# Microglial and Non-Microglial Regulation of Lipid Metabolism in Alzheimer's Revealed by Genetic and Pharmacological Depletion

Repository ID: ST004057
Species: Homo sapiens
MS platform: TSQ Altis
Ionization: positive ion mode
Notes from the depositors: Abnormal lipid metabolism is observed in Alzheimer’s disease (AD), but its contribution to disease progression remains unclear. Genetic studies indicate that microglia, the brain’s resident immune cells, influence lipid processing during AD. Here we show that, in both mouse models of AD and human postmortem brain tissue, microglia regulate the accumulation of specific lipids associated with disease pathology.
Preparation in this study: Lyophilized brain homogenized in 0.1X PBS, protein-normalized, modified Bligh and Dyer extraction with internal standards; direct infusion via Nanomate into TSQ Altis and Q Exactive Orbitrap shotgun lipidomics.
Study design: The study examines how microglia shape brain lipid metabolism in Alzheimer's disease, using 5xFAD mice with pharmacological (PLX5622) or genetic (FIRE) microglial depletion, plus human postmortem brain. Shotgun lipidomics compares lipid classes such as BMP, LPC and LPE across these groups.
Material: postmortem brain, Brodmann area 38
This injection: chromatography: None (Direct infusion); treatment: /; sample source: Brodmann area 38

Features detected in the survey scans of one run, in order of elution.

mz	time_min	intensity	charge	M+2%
869.1	5.84	3.1e5	-	-
860.7	5.85	4.4e5	-	-
751.2	5.85	3.8e5	-	-
659.6	5.85	3.5e5	-	-
869.7	5.85	3.4e5	-	-
603.7	5.85	3.3e5	-	-
703.2	5.85	3.1e5	-	-
652.4	5.86	4.6e5	-	-
673.8	5.86	3.8e5	-	-
840.9	5.86	3.4e5	-	-
866.6	5.86	3.0e5	-	-
650.4	5.88	4.0e5	-	-
732.0	5.88	3.9e5	-	-
700.0	5.88	3.4e5	-	-
633.8	5.88	3.4e5	-	-
728.4	5.88	3.1e5	-	-
725.4	5.89	7.6e5	1	-
613.8	5.89	5.8e5	-	-
727.2	5.89	4.1e5	-	-
749.4	5.89	4.0e5	-	-
701.4	5.89	3.2e5	-	-
719.2	5.89	3.1e5	-	-
910.1	5.89	3.0e5	-	-
845.4	5.89	2.9e5	-	-
698.5	5.91	5.3e5	-	-
874.9	5.91	2.9e5	-	-
663.9	5.92	5.0e5	-	-
748.5	5.92	4.4e5	-	-
907.6	5.92	4.1e5	-	-
730.3	5.92	4.0e5	-	-
684.2	5.92	3.8e5	-	-
842.4	5.92	3.3e5	-	-
649.5	5.92	3.3e5	-	-
869.4	5.92	2.9e5	-	-
720.6	5.93	5.2e5	1	-
806.8	5.93	5.0e5	-	-
635.1	5.93	4.7e5	-	-
634.3	5.93	4.6e5	-	-
715.5	5.93	3.4e5	-	-
718.9	5.93	3.2e5	-	-
896.8	5.93	3.1e5	-	-
903.1	5.93	3.0e5	-	-
777.8	5.95	5.6e5	-	-
728.9	5.95	3.8e5	1	-
653.2	5.95	3.6e5	-	-
685.4	5.95	3.3e5	-	-
703.3	5.95	3.3e5	-	-
643.6	5.95	3.1e5	-	-
856.8	5.95	3.1e5	-	-
705.3	5.96	3.8e5	-	-
616.2	5.96	3.4e5	-	-
987.4	5.96	3.3e5	-	-
617.2	5.96	3.2e5	-	-
869.9	5.96	3.0e5	-	-
724.9	5.97	5.2e5	-	-
831.9	5.97	5.1e5	-	-
898.8	5.97	4.0e5	-	-
914.3	5.97	3.4e5	-	-
852.5	5.99	6.4e5	-	-
828.5	5.99	4.1e5	-	-
747.7	5.99	3.8e5	-	-
824.2	5.99	3.8e5	-	-
746.1	5.99	3.7e5	-	-
644.9	5.99	3.4e5	-	-
633.4	6.00	6.8e5	-	-
728.0	6.00	3.8e5	-	-
670.7	6.00	3.6e5	-	-
616.6	6.00	3.2e5	-	-
983.9	6.00	3.0e5	-	-
917.5	6.00	3.0e5	-	-
871.3	6.00	2.9e5	-	-
847.6	6.01	4.2e5	-	-
615.9	6.01	3.3e5	-	-
668.4	6.01	3.0e5	-	-
882.6	6.01	3.0e5	-	-
650.0	6.03	4.9e5	-	-
747.4	6.03	4.5e5	-	-
862.6	6.03	3.5e5	-	-
604.3	6.03	2.9e5	-	-
833.7	6.04	7.0e5	-	-
934.1	6.04	3.3e5	-	-
676.6	6.04	3.3e5	-	-
908.8	6.04	3.1e5	-	-
706.5	6.04	3.1e5	-	-
887.5	6.05	3.8e5	-	-
861.2	6.05	3.3e5	-	-
626.2	6.05	3.1e5	-	-
827.2	6.05	3.1e5	-	-
637.5	6.05	2.9e5	-	-
754.2	6.07	8.4e5	-	-
674.4	6.07	5.8e5	-	-
859.5	6.07	5.4e5	-	-
748.1	6.07	4.1e5	-	-
720.2	6.07	3.5e5	-	-
617.6	6.07	3.1e5	-	-
875.7	6.08	4.1e5	1	-
846.4	6.08	3.8e5	-	-
828.8	6.08	3.8e5	-	-
647.6	6.08	3.6e5	-	-
646.8	6.08	3.5e5	-	-
